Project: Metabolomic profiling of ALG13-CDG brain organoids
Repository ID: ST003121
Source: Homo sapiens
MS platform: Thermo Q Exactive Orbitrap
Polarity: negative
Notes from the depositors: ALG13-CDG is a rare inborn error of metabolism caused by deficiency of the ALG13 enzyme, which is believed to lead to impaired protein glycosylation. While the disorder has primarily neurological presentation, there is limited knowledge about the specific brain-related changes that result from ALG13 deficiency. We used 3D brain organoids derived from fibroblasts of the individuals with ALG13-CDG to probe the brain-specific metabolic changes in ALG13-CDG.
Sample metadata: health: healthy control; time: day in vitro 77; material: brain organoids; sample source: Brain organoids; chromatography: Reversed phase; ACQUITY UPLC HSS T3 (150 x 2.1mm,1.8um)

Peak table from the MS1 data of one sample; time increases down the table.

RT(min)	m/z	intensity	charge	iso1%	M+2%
20.84	160.106	1.6e7	-	-	-
20.84	190.051	2.1e6	1	11	-
20.87	241.106	3.2e6	1	11	-
20.87	464.105	1.0e6	-	-	-
20.87	499.412	7.3e5	1	32	-
20.88	319.212	3.1e6	1	16	-
20.88	369.176	7.9e5	1	15	-
20.98	242.140	2.1e6	1	14	-
21.00	186.114	5.2e6	-	-	-
21.00	143.127	7.9e5	-	-	-
21.02	141.017	1.6e7	-	-	-
21.03	212.075	1.4e7	-	-	-
21.05	130.944	1.1e7	-	-	-
21.05	142.124	8.8e6	-	-	-
21.05	187.117	4.9e5	-	-	-
21.11	186.114	3.9e6	-	-	-
21.12	141.017	1.4e7	-	-	-
21.16	184.098	5.2e6	1	9	-
21.17	256.119	5.4e5	-	-	-
21.24	212.075	1.4e7	-	-	-
21.24	115.077	1.8e6	-	-	-
21.29	141.017	1.4e7	-	-	-
21.31	147.020	9.0e5	-	-	-
21.40	286.238	3.6e6	1	17	-
21.42	157.087	1.4e7	-	-	-
21.43	212.166	1.5e6	-	-	-
21.43	128.108	8.4e5	-	-	-
21.46	239.090	5.8e5	-	-	-
21.47	157.087	1.5e7	1	8	-
21.47	113.097	3.6e6	-	-	-
21.47	143.071	2.6e6	1	8	-
21.48	326.197	7.7e5	1	23	-
21.54	207.012	1.8e6	1	13	-
21.55	119.035	4.7e6	-	-	-
21.55	201.113	7.3e5	1	15	-
21.55	130.087	5.9e5	-	-	-
21.58	244.155	1.6e7	1	12	1
21.60	240.124	8.1e5	-	-	-
21.60	147.030	5.3e5	-	-	-
21.62	116.929	9.4e6	-	-	-
21.65	214.108	8.9e5	1	14	-
21.65	99.009	5.1e5	-	-	-
21.71	270.171	6.4e5	1	18	-
21.72	210.150	1.5e7	1	13	-
21.72	240.124	2.9e6	1	11	-
21.72	147.030	5.5e5	-	-	-
21.74	173.082	4.8e6	1	9	-
21.75	216.124	2.0e6	1	10	-
21.76	271.155	1.0e6	1	15	-
21.79	286.166	1.7e6	1	15	-
21.79	147.030	5.5e5	-	-	-
21.80	184.098	1.1e7	1	10	-
21.82	116.929	1.0e7	-	-	-
21.83	198.150	1.1e6	1	14	-
21.85	130.944	1.5e7	-	-	-
21.89	171.103	5.6e6	1	10	-
21.90	226.108	5.3e5	-	-	-
21.92	128.108	3.6e6	1	7	-
21.92	200.129	2.6e6	1	12	-
21.92	294.132	1.0e6	-	-	-
21.92	240.070	8.9e5	-	-	-
21.92	168.103	6.2e5	-	-	-
21.92	147.030	6.0e5	-	-	-
21.93	130.944	1.5e7	-	-	-
21.94	114.092	9.9e5	-	-	-
21.94	422.203	5.2e5	-	-	-
21.97	198.114	1.9e6	1	10	-
21.98	441.297	2.3e6	1	25	-
21.99	316.176	7.3e5	-	-	-
22.01	130.944	1.5e7	-	-	-
22.01	192.139	8.3e5	-	-	-
22.02	274.166	2.9e6	1	15	-
22.02	264.137	1.2e6	1	15	-
22.02	388.270	9.3e5	-	-	-
22.03	317.207	8.6e5	1	19	-
22.05	173.118	5.4e5	-	-	-
22.06	209.118	6.5e5	-	-	-
22.09	116.929	1.0e7	-	-	-
22.09	223.145	1.4e6	-	-	-
22.10	130.944	1.5e7	-	-	-
22.12	342.228	2.0e6	1	20	-
22.12	240.124	1.3e6	-	-	-
22.12	352.158	9.6e5	-	-	-
22.15	282.207	7.9e5	-	-	-
22.18	159.122	5.8e5	-	-	-
22.19	325.249	1.3e6	-	-	-
22.21	87.009	6.7e6	-	-	-
22.21	240.124	3.2e6	1	13	-
22.21	100.077	7.7e5	-	-	-
22.22	130.944	1.4e7	-	-	-
22.22	232.155	9.3e5	1	15	-
22.24	174.114	2.8e6	-	-	-
22.25	272.186	1.6e7	1	15	1
22.25	212.166	3.3e6	1	14	-
22.25	258.171	9.9e5	-	-	-
22.26	199.098	7.3e5	-	-	-
22.26	256.065	7.0e5	-	-	-
22.27	286.238	5.3e6	1	17	-
22.27	185.082	2.0e6	-	-	-
22.27	268.119	1.7e6	1	17	-
22.29	154.124	6.1e5	-	-	-
22.30	116.929	1.0e7	-	-	-
22.30	196.062	5.8e5	-	-	-
22.33	302.261	6.9e5	-	-	-
22.33	314.233	6.4e5	1	20	-
22.34	142.087	2.4e6	-	-	-
22.35	154.087	4.2e6	1	9	-
22.35	529.423	5.9e5	1	39	-
22.36	513.428	9.5e5	1	30	-
22.36	382.257	5.1e5	-	-	-
22.39	130.944	1.5e7	-	-	-
22.39	240.124	3.1e6	-	-	-
22.39	227.176	2.1e6	1	13	-
22.40	116.929	1.0e7	-	-	-
22.40	158.119	6.9e6	-	-	-
22.40	168.989	2.0e6	-	-	-
22.40	212.979	9.1e5	-	-	-
22.40	201.113	8.8e5	-	-	-
22.40	353.280	6.8e5	-	-	-
22.40	510.329	6.6e5	1	24	-
22.41	231.171	1.1e6	1	13	-
22.43	307.112	2.4e6	1	16	-
22.43	201.124	1.5e6	-	-	-
22.47	130.944	1.4e7	-	-	-
22.52	125.061	3.2e6	-	-	-
22.55	204.124	5.1e5	-	-	-
22.57	314.269	1.1e6	-	-	-
22.57	237.161	1.0e6	1	15	-
22.57	254.085	8.8e5	1	18	-
22.62	213.124	7.2e5	-	-	-
22.62	182.082	5.2e5	-	-	-
22.65	274.202	2.3e6	-	-	-
22.65	219.143	8.4e5	-	-	-
22.65	147.030	5.3e5	-	-	-
22.67	256.119	9.7e5	1	15	-
22.70	212.075	1.7e7	-	-	-
22.70	270.080	6.1e5	-	-	-
22.70	242.176	5.5e5	-	-	-
22.74	270.244	7.6e6	-	-	-
22.75	218.140	7.0e6	-	-	-
22.75	409.107	1.1e6	-	-	-
22.76	130.944	1.4e7	-	-	-
22.78	185.130	1.9e6	1	9	-
22.78	271.247	1.3e6	-	-	-
22.78	224.166	7.7e5	1	15	-
22.78	278.176	5.0e5	-	-	-
22.79	130.944	1.5e7	-	-	-
22.79	228.160	1.0e7	1	13	-
22.79	260.150	7.9e6	1	14	-
22.79	131.035	1.9e6	-	-	-
22.79	209.130	5.9e5	-	-	-
22.79	147.030	5.6e5	-	-	-
22.80	284.223	7.9e6	1	19	2
22.81	284.186	3.6e6	1	18	-
22.84	379.085	6.7e5	2	31	-
22.85	183.103	2.6e6	1	10	-
22.87	141.092	1.5e7	-	-	-
22.89	258.134	2.6e6	1	13	-
22.89	278.116	1.2e6	1	13	35
22.89	243.143	9.4e5	-	-	-
22.90	302.160	1.4e6	1	15	-
22.92	214.145	1.1e7	1	12	-
22.92	242.140	7.1e6	-	-	-
22.92	210.077	1.7e6	-	-	-
22.92	356.207	1.6e6	1	19	-
22.92	142.095	1.6e6	-	-	-
22.92	330.155	5.4e5	-	-	-
22.93	130.944	1.5e7	-	-	-
22.93	113.061	1.1e6	-	-	-
22.93	164.108	9.0e5	-	-	-
22.94	153.056	9.9e5	-	-	-
22.97	73.030	2.4e6	-	-	-
22.97	230.176	5.3e5	-	-	-
22.98	373.083	6.3e5	-	-	-
22.99	307.112	1.4e7	1	16	4
22.99	270.134	2.5e6	1	13	-
22.99	343.259	1.9e6	1	19	-
22.99	156.139	9.3e5	-	-	-
22.99	147.030	7.2e5	-	-	-
23.00	351.101	2.3e6	1	18	-
23.00	229.134	1.1e6	-	-	-
23.01	119.035	5.0e6	-	-	-
23.01	464.105	6.0e5	1	26	-
23.01	222.113	5.4e5	-	-	-
23.02	285.254	5.8e5	-	-	-
23.03	385.306	1.2e6	-	-	-
23.04	441.261	5.4e5	-	-	-
23.05	455.276	3.7e6	1	20	-
23.05	170.119	3.6e6	1	11	-
23.05	427.318	7.9e5	-	-	-
23.05	287.197	7.8e5	-	-	-
23.05	422.302	6.6e5	-	-	-
23.06	130.944	1.6e7	-	-	-
23.06	441.297	1.7e6	-	-	-
23.06	371.254	8.6e5	1	24	-
23.06	457.292	5.1e5	-	-	-
23.07	425.265	8.6e6	1	24	3
23.07	294.132	4.7e6	1	14	-
23.07	168.139	7.4e5	-	-	-
23.07	454.111	5.5e5	-	-	-
23.08	447.248	9.4e5	1	25	-
23.09	511.339	2.0e6	1	32	-
23.10	73.030	1.2e7	1	3	-
23.10	552.439	3.8e6	1	32	6
23.10	422.203	2.3e6	1	20	-
23.10	157.106	1.1e6	-	-	-
23.10	214.136	9.8e5	-	-	-
23.10	375.278	8.5e5	1	26	-
23.10	376.135	5.4e5	-	-	-
23.11	130.944	1.6e7	-	-	-
23.11	399.322	1.2e7	1	24	-
23.11	339.301	2.5e6	-	-	-
23.11	212.122	5.5e5	-	-	-
23.13	372.238	5.0e5	-	-	-
23.14	333.091	8.4e6	1	17	4
23.14	192.049	4.2e6	-	-	-
23.14	289.101	8.8e5	-	-	-
23.14	340.304	5.5e5	-	-	-
23.15	127.077	8.1e6	1	8	-
23.15	285.182	7.2e5	-	-	-
23.15	546.228	5.4e5	-	-	-
23.19	566.418	5.8e5	-	-	-
23.19	212.125	5.1e5	-	-	-
23.19	298.165	1.4e6	-	-	-
23.19	220.134	5.1e5	-	-	-
23.21	128.108	1.4e7	-	-	-
23.21	353.280	9.3e6	-	-	-
23.21	238.145	3.1e6	1	15	-
23.22	116.929	1.1e7	-	-	-
23.22	226.150	1.0e6	-	-	-
23.22	209.106	9.3e5	-	-	-
23.23	130.944	1.7e7	-	-	-
23.24	354.283	2.0e6	1	12	-
23.25	248.165	5.2e5	-	-	-
23.26	439.281	5.4e6	1	23	-
23.26	201.113	2.6e6	1	12	-
23.26	469.292	1.8e6	1	23	-
23.26	580.434	1.2e6	1	29	-
23.26	354.064	8.7e5	-	-	-
23.26	386.254	6.8e5	-	-	-
23.26	461.263	6.6e5	1	38	-
23.26	244.119	5.9e5	-	-	-
23.27	436.219	4.1e6	-	-	-
23.27	566.455	2.5e6	1	35	-
23.27	227.142	2.1e6	1	12	22
23.27	439.318	9.2e5	1	25	-
23.27	465.297	7.3e5	1	31	-
23.27	390.150	7.0e5	-	-	-
23.27	262.121	6.5e5	-	-	-
23.27	497.323	6.2e5	1	30	-
23.27	486.101	5.5e5	-	-	-
23.27	513.319	5.4e5	-	-	-
23.28	308.147	8.1e6	1	14	-
23.28	475.279	2.2e6	1	29	-
23.28	388.270	5.6e5	-	-	-
23.29	328.249	1.1e6	1	22	-
23.30	385.270	2.6e6	1	21	-
23.30	326.069	5.6e5	-	-	-
23.31	226.140	2.9e6	-	-	-
23.31	322.132	1.2e6	-	-	-
23.33	270.243	6.2e6	1	18	-
23.33	270.134	2.4e6	1	13	-
23.33	192.139	9.8e5	-	-	-
23.33	282.134	8.0e5	-	-	-
23.33	482.295	5.3e5	-	-	-
23.34	314.160	1.1e6	-	-	-
23.34	526.358	6.8e5	-	-	-
23.34	437.223	6.1e5	-	-	-
23.34	507.344	6.1e5	-	-	-
23.36	130.944	1.7e7	-	-	-
23.37	525.355	2.4e6	-	-	-
23.37	481.292	2.0e6	-	-	-
23.37	527.407	6.8e5	1	41	-
23.38	438.286	6.1e5	-	-	-
23.38	224.093	5.0e5	-	-	-
23.39	271.155	2.0e6	-	-	-
23.39	227.142	1.6e6	-	-	-
23.39	226.155	7.1e5	-	-	-
23.40	226.151	2.0e6	-	-	-
23.40	226.153	9.5e5	-	-	-
23.40	180.103	6.9e5	-	-	-
23.41	300.145	5.3e5	-	-	-
23.41	313.213	1.9e6	1	20	-
23.41	314.197	1.4e6	1	19	-
23.41	210.114	6.7e5	-	-	-
23.42	281.187	6.3e5	-	-	-
23.42	528.329	5.6e5	-	-	-
23.42	437.223	5.2e5	-	-	-
23.43	450.297	8.5e5	1	22	-
23.45	198.114	1.5e6	-	-	-
23.45	338.269	5.5e5	-	-	-
23.47	228.160	7.3e6	1	13	-
23.47	223.145	6.0e6	1	12	-
23.48	212.137	2.3e6	-	-	-
23.50	130.944	1.4e7	-	-	-
23.53	282.207	4.7e6	1	15	-
23.53	379.296	2.2e6	1	21	-
23.54	509.360	7.2e5	-	-	-
23.55	301.213	1.9e6	1	17	-
23.55	241.192	1.0e6	-	-	-
23.57	139.077	7.0e6	1	8	-
23.57	252.160	1.4e6	-	-	-
23.58	130.944	1.5e7	-	-	-
23.58	85.030	1.2e6	-	-	-
23.60	355.259	1.0e6	1	23	-
23.61	264.197	7.7e5	-	-	-
23.62	230.140	7.0e5	-	-	-
23.62	185.118	5.1e5	-	-	-
23.63	130.944	1.4e7	-	-	-
23.63	196.098	4.0e6	1	11	-
23.63	253.156	2.7e6	1	15	-
23.63	226.151	6.5e5	-	-	-
23.63	221.130	5.5e5	-	-	-
23.64	342.228	2.9e6	1	19	-
23.64	99.009	5.3e5	-	-	-
23.65	127.113	9.7e5	-	-	-
23.67	510.392	7.9e5	1	31	-
23.67	383.254	5.1e5	-	-	-
23.69	130.944	1.5e7	-	-	-
23.69	319.215	7.8e5	-	-	-
23.70	343.259	9.7e6	1	18	-
23.70	283.239	1.5e6	1	18	-
23.70	206.119	1.1e6	1	13	-
23.70	329.244	8.0e5	1	20	-
23.70	329.207	7.0e5	-	-	-
23.71	212.075	1.7e7	-	-	-
23.73	295.202	1.1e6	1	20	-
23.75	411.322	2.5e6	1	27	-
23.75	226.139	5.3e5	-	-	-
23.76	207.150	3.6e6	1	13	-
23.76	455.313	2.4e6	1	25	-
23.76	296.186	2.3e6	1	17	-
23.76	354.283	8.4e5	-	-	-
23.76	200.166	7.4e5	-	-	-
23.76	264.137	6.9e5	-	-	-
23.76	523.339	6.2e5	1	32	-
23.77	212.166	8.5e6	1	13	-
23.79	224.166	1.4e6	-	-	-
23.80	507.345	5.2e5	-	-	-
23.82	340.212	5.9e6	1	19	-
23.82	214.145	3.7e6	-	-	-
23.82	397.307	7.6e5	-	-	-
23.87	270.134	7.8e6	1	14	-
23.88	199.134	9.0e5	-	-	-
23.90	130.944	1.4e7	-	-	-
23.90	113.022	5.6e5	-	-	-
23.90	213.113	1.2e7	1	12	-
23.90	169.123	1.4e6	-	-	-
23.90	510.329	5.4e5	-	-	-
23.93	301.184	2.4e6	-	-	-
23.93	182.119	1.0e6	-	-	-
23.93	370.259	9.2e5	1	26	-
23.94	276.137	6.5e5	-	-	-
23.95	240.160	1.4e7	1	14	-
23.95	286.166	2.0e6	1	16	-
23.95	123.082	1.4e6	-	-	-
23.95	467.313	1.2e6	1	29	-
23.95	328.176	6.5e5	-	-	-
23.95	541.423	6.2e5	1	33	-
23.95	169.012	5.2e5	-	-	-
23.96	300.181	1.5e7	-	-	-
23.96	222.150	2.8e6	1	16	-
23.96	224.093	5.5e5	-	-	-
23.97	215.129	3.4e6	-	-	-
23.97	223.020	2.0e6	-	-	-
23.97	243.171	6.3e5	-	-	-
23.98	229.144	5.3e5	-	-	-
24.01	282.171	2.7e6	-	-	-
24.01	370.186	7.9e5	-	-	-
24.01	357.238	6.6e5	-	-	-
24.02	144.103	1.1e6	-	-	-
24.03	170.155	5.8e6	-	-	-
24.03	129.092	2.2e6	-	-	-
24.03	483.308	2.0e6	1	25	-
24.03	254.176	5.7e5	-	-	-
24.04	485.287	2.9e6	1	27	-
24.04	342.064	2.0e6	1	10	-
24.04	485.323	7.9e5	-	-	-
24.05	324.142	2.8e6	1	17	-
24.05	452.214	2.0e6	-	-	-
24.05	272.150	6.6e5	-	-	-
24.06	250.181	8.0e5	-	-	-
24.06	243.137	7.0e5	-	-	-
24.06	171.158	6.4e5	-	-	-
24.09	130.944	1.5e7	-	-	-
24.09	242.146	9.1e5	-	-	-
24.10	253.192	3.5e6	1	16	-
24.13	208.134	3.0e6	1	14	-
24.13	251.132	1.3e6	-	-	-
24.13	366.262	1.0e6	1	29	-
24.13	208.098	1.0e6	-	-	-
24.13	494.334	7.4e5	1	23	-
24.13	443.385	5.5e5	-	-	-
24.14	526.166	9.0e5	1	24	-
24.15	274.202	3.8e6	1	14	-
24.16	210.150	1.1e7	-	-	-
24.16	294.170	3.0e6	-	-	-
24.16	223.145	2.5e6	1	13	-
24.16	242.147	7.4e5	-	-	-
24.17	328.212	1.9e6	-	-	-
